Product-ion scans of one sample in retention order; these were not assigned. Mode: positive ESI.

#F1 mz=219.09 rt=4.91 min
116.92 6;
120.93 5;
129.95 6;
132.95 8;
135.00 6;
142.86 11;
148.93 11;
157.99 9;
158.94 16;
160.88 33;
162.05 6;
162.95 6;
170.91 7;
172.95 22;
174.02 14;
174.96 29;
175.92 36;
176.95 8;
188.84 43;
189.92 19;
190.94 28;
192.00 13;
193.04 6;
199.94 35;
200.87 100;
201.95 29;
203.06 20;
203.96 6

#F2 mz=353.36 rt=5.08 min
192.03 6;
224.12 7;
254.05 5;
263.03 26;
263.91 13;
272.07 100;
272.92 25;
280.88 9;
281.93 5;
293.05 6;
294.96 4;
306.25 7;
307.13 4;
308.17 12;
309.10 9;
310.09 13;
316.04 4;
323.13 14;
324.10 11;
326.16 8;
334.05 27;
335.13 27;
336.14 31;
337.15 4;
343.13 4;
344.03 14;
344.57 4;
345.16 5

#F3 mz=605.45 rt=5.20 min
263.06 5;
353.13 44;
423.08 6;
434.14 23;
441.93 6;
442.98 28;
443.93 7;
484.95 16;
514.07 8;
515.05 22;
515.71 5;
524.12 23;
524.92 11;
528.09 6;
543.06 11;
544.06 37;
545.00 100;
546.06 17;
558.81 4;
560.23 6;
561.15 7;
562.17 5;
568.89 9;
574.14 5;
575.02 11;
586.13 20;
587.13 24;
588.11 12

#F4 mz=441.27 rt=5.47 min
135.88 8;
197.11 5;
261.00 9;
278.86 42;
287.06 7;
290.98 7;
302.99 8;
304.85 6;
315.17 7;
320.88 22;
338.95 12;
344.96 5;
351.02 7;
362.87 36;
364.01 5;
365.01 9;
379.99 8;
380.89 100;
381.90 13;
396.05 6;
397.07 7;
398.11 6;
398.89 5;
411.00 7;
412.04 5;
422.10 18;
422.99 42;
424.04 16

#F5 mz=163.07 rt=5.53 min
80.87 4;
83.89 3;
92.94 3;
94.90 3;
96.87 4;
104.85 28;
105.91 5;
106.95 10;
115.92 2;
116.93 6;
117.95 3;
118.94 5;
119.94 9;
120.79 43;
121.94 3;
129.86 5;
130.89 4;
131.85 6;
132.99 7;
133.91 100;
134.89 41;
135.98 10;
143.90 30;
144.82 53;
145.94 10;
146.99 15;
147.96 4;
162.90 2

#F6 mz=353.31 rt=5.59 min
191.03 2;
254.07 3;
263.00 29;
263.73 4;
271.31 3;
272.00 100;
272.80 13;
280.20 2;
280.97 3;
293.01 4;
306.20 4;
307.19 2;
308.11 5;
309.07 5;
310.20 3;
316.11 3;
322.14 3;
323.04 11;
324.01 6;
325.11 4;
326.08 2;
334.05 14;
335.01 13;
336.12 9;
337.16 3;
343.25 2;
344.02 18;
344.90 3

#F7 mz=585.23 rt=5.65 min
320.94 21;
333.06 5;
362.97 9;
374.94 23;
404.99 18;
422.96 40;
424.07 5;
435.04 6;
463.02 3;
463.99 11;
465.05 33;
495.05 8;
503.93 5;
513.02 3;
524.07 10;
525.01 100;
526.00 15;
527.13 69;
528.23 4;
540.14 4;
541.13 6;
542.28 5;
549.04 6;
554.06 4;
554.86 8;
566.01 14;
567.01 22;
568.14 9

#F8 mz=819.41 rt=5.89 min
579.29 13;
596.23 20;
597.27 7;
650.30 24;
651.30 9;
691.26 18;
692.37 6;
699.00 6;
706.22 100;
707.31 37;
708.28 76;
709.35 24;
728.08 5;
729.05 6;
736.33 8;
737.54 7;
757.83 7;
758.83 19;
759.99 6;
775.43 9;
782.00 9;
783.03 15;
788.88 7;
791.42 13;
792.44 5;
799.94 17;
801.15 47;
802.14 20

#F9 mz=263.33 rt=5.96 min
144.98 6;
172.98 7;
181.94 100;
182.80 13;
190.74 24;
197.04 7;
204.84 57;
205.93 7;
218.05 6;
219.02 15;
220.09 5;
221.11 7;
226.95 9;
232.98 16;
234.04 28;
235.00 30;
236.01 19;
237.00 7;
239.08 7;
244.06 10;
244.96 54;
245.98 25;
247.01 27;
248.04 13;
249.03 12;
253.97 80;
254.62 16;
255.15 6

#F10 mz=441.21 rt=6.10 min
135.97 5;
197.10 3;
260.90 9;
278.87 47;
279.98 4;
287.04 5;
290.99 7;
302.99 7;
304.91 6;
315.18 6;
320.86 24;
338.87 13;
344.93 6;
350.94 7;
362.89 38;
363.91 4;
364.89 8;
379.92 7;
380.89 100;
381.89 11;
396.09 4;
397.11 5;
398.34 8;
405.02 4;
411.00 8;
422.10 15;
422.99 42;
424.14 11

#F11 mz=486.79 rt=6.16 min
324.04 11;
324.97 20;
338.97 12;
367.08 14;
375.08 11;
396.03 12;
396.99 18;
405.09 15;
406.23 10;
414.92 10;
425.96 36;
426.99 58;
429.21 12;
441.06 24;
442.08 26;
443.15 24;
444.18 11;
450.08 14;
451.09 18;
455.73 35;
456.54 40;
457.24 28;
459.16 10;
468.02 85;
469.06 100;
470.14 17;
476.81 20;
477.63 11

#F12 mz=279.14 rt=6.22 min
134.84 7;
149.90 4;
161.02 7;
176.84 48;
184.92 7;
200.85 40;
202.80 16;
212.97 12;
216.95 5;
218.85 100;
220.97 12;
230.94 12;
234.01 5;
234.99 7;
236.06 4;
236.89 19;
242.97 11;
248.06 4;
249.00 11;
250.04 15;
250.99 17;
252.13 6;
260.02 26;
260.92 65;
262.01 15;
263.03 16;
264.16 14;
265.13 5

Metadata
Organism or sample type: Streptomyces sp. MS 110128
Acquired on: LTQ FT
Preparation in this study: Microbial colonies sampled directly with a Prosolia flow-probe liquid microjunction surface sampling; MS1 acquisition on LTQ FT.
Study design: A survey of about 40 microbial strains from around the world, each sampled directly from the culture by real-time flow-probe mass spectrometry. The runs differ mainly by species and strain, with no treatment design.
Method: flow-probe liquid microjunction sampling, LTQ FT, MS1
Material: microbial culture
Data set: 40 Microbial Strains Worldwide Real-Time Metabolomics Using Flow-Probe Raw Thermo Files
